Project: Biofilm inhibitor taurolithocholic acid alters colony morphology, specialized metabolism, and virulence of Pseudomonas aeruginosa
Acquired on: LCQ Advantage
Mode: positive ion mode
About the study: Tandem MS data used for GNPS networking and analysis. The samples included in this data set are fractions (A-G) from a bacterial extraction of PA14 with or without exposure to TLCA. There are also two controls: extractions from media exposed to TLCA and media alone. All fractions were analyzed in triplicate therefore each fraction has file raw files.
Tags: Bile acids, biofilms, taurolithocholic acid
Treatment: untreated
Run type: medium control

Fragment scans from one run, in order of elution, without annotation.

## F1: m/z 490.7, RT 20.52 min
33-100%	266.1 266.7 378.6 410.0
8-33%	295.8 367.9 389.5 394.5 424.7 428.2 490.9
0-8%	310.8 335.2 408.0

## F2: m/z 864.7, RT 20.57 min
33-100%	474.9 491.8 505.7 506.4
8-33%	334.5 348.4 351.6 352.4 362.5 488.4 492.4 503.8 507.3 865.1

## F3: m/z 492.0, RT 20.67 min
33-100%	266.6 352.1 378.7 379.7 410.0
8-33%	334.5 348.6 369.9 395.2 396.6 397.4 400.8 442.5 468.4

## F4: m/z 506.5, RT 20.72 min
33-100%	252.4 301.6 335.2 367.0 369.2 382.3 403.4 418.7 425.5 460.8 463.2 489.1
8-33%	282.3 471.0

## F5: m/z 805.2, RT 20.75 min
33-100%	413.0 414.0 759.1 805.3
8-33%	488.8 691.9 739.7
0-8%	446.4 474.4 590.7 615.1 694.1 716.0 719.7

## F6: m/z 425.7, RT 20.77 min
33-100%	198.3 407.1 416.2 426.0
8-33%	143.9 148.8 311.3 312.6 314.5 350.5 364.9 395.4
0-8%	335.4 421.0

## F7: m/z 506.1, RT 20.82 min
33-100%	348.0 390.6 394.0 416.0 418.6 421.1 445.6 458.9 490.5 500.0 506.1
8-33%	290.0 392.9 407.1

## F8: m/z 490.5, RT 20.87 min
33-100%	266.6 378.7 409.6
8-33%	280.5 284.3 331.0 392.2 400.3 410.8 472.3 483.1
0-8%	314.8 377.8 448.4

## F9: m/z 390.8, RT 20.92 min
33-100%	148.9 166.7 278.7
8-33%	260.3
0-8%	112.5 162.8 166.0 180.6 259.2 277.4 296.2

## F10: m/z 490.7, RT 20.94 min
33-100%	266.7 378.6 410.2
8-33%	313.1 409.4
0-8%	244.6 265.2 298.5 372.4 383.3 393.1 417.2 462.3 491.0

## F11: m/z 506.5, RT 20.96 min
33-100%	306.8 312.8 342.4 366.9 382.5 414.6 435.1 460.9 475.0 495.8
8-33%	375.9 390.4 438.5 477.2

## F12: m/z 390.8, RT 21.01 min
33-100%	148.8 166.7 278.7
8-33%	260.4
0-8%	112.6 163.0 166.0 180.6 215.6 258.6 259.6 277.9

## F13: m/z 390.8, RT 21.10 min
33-100%	148.9 166.7 278.6
8-33%	260.4
0-8%	111.2 112.4 162.8 166.1 180.1 180.7 258.8 259.6 277.1

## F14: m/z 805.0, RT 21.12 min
33-100%	413.0 414.0
8-33%	805.2
0-8%	300.8 412.3 444.3 514.6 578.1 616.2 764.4 788.2

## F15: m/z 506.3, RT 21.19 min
33-100%	348.4 349.1 370.5 371.5 380.0 382.8 395.3 407.7 411.2 425.7 490.7 491.7
8-33%	444.8 475.6

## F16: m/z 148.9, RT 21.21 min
33-100%	116.5 134.4
8-33%	148.8
0-8%	72.8 101.8 102.6 114.9 115.8 117.5 129.8 131.9 133.8

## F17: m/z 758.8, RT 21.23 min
33-100%	298.5 428.7 502.6
8-33%	280.8 311.9 312.7 327.0 342.8 358.3 428.1 518.6 740.6 758.5
0-8%	445.9

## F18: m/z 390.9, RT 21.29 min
33-100%	148.9 166.6 278.6
8-33%	260.3
0-8%	112.5 162.9 180.6 259.5 276.1 277.4

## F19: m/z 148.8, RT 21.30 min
33-100%	116.5 134.4 148.7
0-8%	72.7 101.2 129.7 131.1

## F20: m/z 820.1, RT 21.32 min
33-100%	404.9 428.6 655.1 655.7 746.0 790.1 820.1
8-33%	356.7 635.5 661.0 664.3 703.1 712.6 726.4

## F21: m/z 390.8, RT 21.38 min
33-100%	148.9 166.6 278.6
8-33%	260.5
0-8%	112.5 120.7 162.8 180.6 258.0 259.7

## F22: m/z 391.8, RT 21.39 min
33-100%	148.9 166.7 278.6
8-33%	259.8 260.5
0-8%	112.5 163.0 165.9 167.7 180.6 257.3 258.7 277.2 279.7

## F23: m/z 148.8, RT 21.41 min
33-100%	116.6 134.3
8-33%	129.6 148.6
0-8%	72.9 78.8 102.5 115.9 130.7

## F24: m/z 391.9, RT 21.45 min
33-100%	148.9 166.7 278.6
8-33%	260.4
0-8%	112.5 147.8 149.8 163.0 165.8 180.6 258.1 259.5 277.5 279.7

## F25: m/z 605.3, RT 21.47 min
33-100%	425.6 493.1 549.2
8-33%	369.6 437.1 595.0 596.0
0-8%	381.1 382.3 409.6 418.2 424.8 464.5 482.2

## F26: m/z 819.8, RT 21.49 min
33-100%	429.2 708.3 784.7 790.0 819.7
8-33%	350.7 402.9 418.5 477.3 660.9 694.4 728.8 773.4 775.6

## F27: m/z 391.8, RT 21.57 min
33-100%	148.9 166.7 278.7
8-33%	260.4
0-8%	112.6 149.7 162.9 166.0 180.6 259.5 261.4 277.4 278.1 279.6

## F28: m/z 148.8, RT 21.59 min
33-100%	116.5
8-33%	134.3 148.9
0-8%	72.7 84.7 92.6 114.8 115.6 132.4

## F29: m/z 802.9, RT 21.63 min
33-100%	330.7 718.1 760.6 772.9 803.0
8-33%	610.9 617.4 646.2 663.9 708.3 779.6 786.3 788.3

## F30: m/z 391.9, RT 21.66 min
33-100%	148.9 166.6 278.6
8-33%	260.4
0-8%	112.7 149.7 162.7 180.7 258.2 259.4 276.6 277.7 279.6 384.2

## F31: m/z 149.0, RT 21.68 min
33-100%	116.5 148.8
8-33%	133.8 134.5
0-8%	72.5 102.6 106.8 117.2 120.8 129.6 130.5 131.9 135.7

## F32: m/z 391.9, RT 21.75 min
33-100%	148.9 166.6 278.6
8-33%	259.7 260.5
0-8%	112.6 149.9 162.9 165.9 180.7 258.6 279.7

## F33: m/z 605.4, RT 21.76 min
33-100%	493.0 549.2
8-33%	369.8 425.7 595.0 605.0
0-8%	362.7 410.1 419.1 437.1 482.6 493.7 590.4 595.9

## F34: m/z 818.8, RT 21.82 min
33-100%	298.7 312.3 406.4 422.0 543.0 621.7 654.1 787.2 818.8
8-33%	301.0 461.9 559.8 746.0 790.4

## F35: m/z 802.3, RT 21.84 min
33-100%	606.2 618.3 739.2 802.1
8-33%	439.7 633.3 680.4 697.5 771.0 776.7
0-8%	784.9

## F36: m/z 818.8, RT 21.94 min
33-100%	427.8 480.3 492.8 507.0 578.0 622.1 661.0 709.2 714.8 773.4 800.9 803.3 811.9
8-33%	756.1

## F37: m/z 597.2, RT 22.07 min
33-100%	352.9 354.2 417.0 484.8 541.0 579.0 597.3
8-33%	193.6 305.1 361.5 461.8 465.9 475.9 499.3

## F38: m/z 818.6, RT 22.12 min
33-100%	354.6 449.2 519.3 533.6 561.1 622.3 691.6 703.5 736.2 754.0 781.2 804.8
8-33%	755.3 789.6

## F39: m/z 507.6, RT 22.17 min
33-100%	395.8 425.7 431.8 507.5
8-33%	239.0 283.2 365.0 381.5 383.6 410.0 427.2 441.7 467.1 470.3

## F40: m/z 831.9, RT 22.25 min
33-100%	284.4 298.4 354.7 577.9 832.3
8-33%	266.6 356.6 386.1 428.6 502.7 576.9 736.1 763.4 785.6

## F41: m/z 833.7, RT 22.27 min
33-100%	298.5 354.8 355.8
8-33%	268.7 284.6 285.6 299.5 312.4 356.8 358.3 428.7 504.0 815.2 832.1

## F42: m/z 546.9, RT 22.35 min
33-100%	239.6 492.3 519.6 547.1
8-33%	156.8 368.6 388.5 414.8 417.6 434.6 454.8 458.6 521.0 526.6

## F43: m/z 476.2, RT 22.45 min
33-100%	334.4 352.3 353.1 362.4 363.5 366.4 367.4 380.5 381.5 394.0 394.7 475.9
8-33%	335.4 348.6

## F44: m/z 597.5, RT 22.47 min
33-100%	541.1
8-33%	242.1 305.5 354.3 361.5 377.0 386.1 414.0 466.6 484.8 497.4 498.4 578.7 579.7

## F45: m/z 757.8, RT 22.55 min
33-100%	281.0 298.3 502.7
8-33%	266.7 312.1 342.6 358.5 387.9 428.6 562.0 577.5 660.7 662.9 677.0

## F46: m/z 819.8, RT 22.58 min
33-100%	429.0 558.7 692.9 699.8 717.8 787.6 819.4
8-33%	399.7 569.0 634.8 716.6 740.3 773.1 774.2

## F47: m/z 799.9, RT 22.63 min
33-100%	799.7
8-33%	394.2 407.7 483.1 548.6 700.9 728.0 770.7
0-8%	593.2 672.2 698.1 707.3 726.0 776.4

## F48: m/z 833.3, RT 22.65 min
33-100%	298.5 354.7
8-33%	280.7 282.8 284.6 355.8 358.4 386.4 428.8 502.7 503.8
0-8%	429.8 814.5 833.1

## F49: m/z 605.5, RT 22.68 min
33-100%	493.1 549.2
8-33%	425.8 594.9
0-8%	314.1 368.6 369.5 382.8 409.8 410.4 436.6 441.5 507.4 596.0

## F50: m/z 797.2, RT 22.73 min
33-100%	532.1 541.1 653.9 656.3 659.8 678.8 797.2
8-33%	646.6 740.9

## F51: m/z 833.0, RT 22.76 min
33-100%	298.5 354.7
8-33%	266.8 280.8 284.7 355.7 358.3 386.4 428.8 502.6 832.9
0-8%	268.8 372.5 576.6

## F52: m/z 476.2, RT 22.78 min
33-100%	335.6 352.3 353.3 363.1 366.6 380.6 381.3 394.3 395.3 476.0
8-33%	334.4 363.8 367.5 425.4

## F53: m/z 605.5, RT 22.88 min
33-100%	493.1 549.2
8-33%	425.5 595.0
0-8%	353.6 361.7 369.6 385.0 409.8 418.4 436.6 548.5 558.9 595.8

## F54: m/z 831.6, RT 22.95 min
33-100%	354.6
8-33%	266.8 284.6 298.5 358.4 386.5 428.6 533.9 593.0 674.0 686.6 799.1 801.9 815.3

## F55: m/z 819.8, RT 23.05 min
33-100%	446.6 511.0 564.1 762.9 773.3 790.7 800.2 802.1
8-33%	428.3 657.1 679.0 714.0 803.5 810.7

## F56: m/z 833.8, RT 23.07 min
33-100%	354.8 355.7
8-33%	266.7 280.8 284.5 298.1 298.8 299.6 312.5 356.8 387.4 428.8 429.8 503.7

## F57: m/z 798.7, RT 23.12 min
33-100%	541.9 577.4 620.2 634.1 650.2 780.7
8-33%	298.7 587.0 685.2 686.3 753.7 755.1 771.3

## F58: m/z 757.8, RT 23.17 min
33-100%	280.8 298.1 298.7 312.2 358.6 428.7
8-33%	297.0 344.4 355.0 414.8 460.1 502.7 645.0 711.5

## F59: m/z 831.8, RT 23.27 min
33-100%	298.5 354.7
8-33%	248.9 266.9 281.0 284.7 312.6 358.2 386.3 428.8 502.6 576.9 687.5 832.0

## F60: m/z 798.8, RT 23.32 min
33-100%	476.7 775.3 799.0
8-33%	523.7 565.8 576.9 651.1 717.5 771.1 788.5
0-8%	413.0 603.1
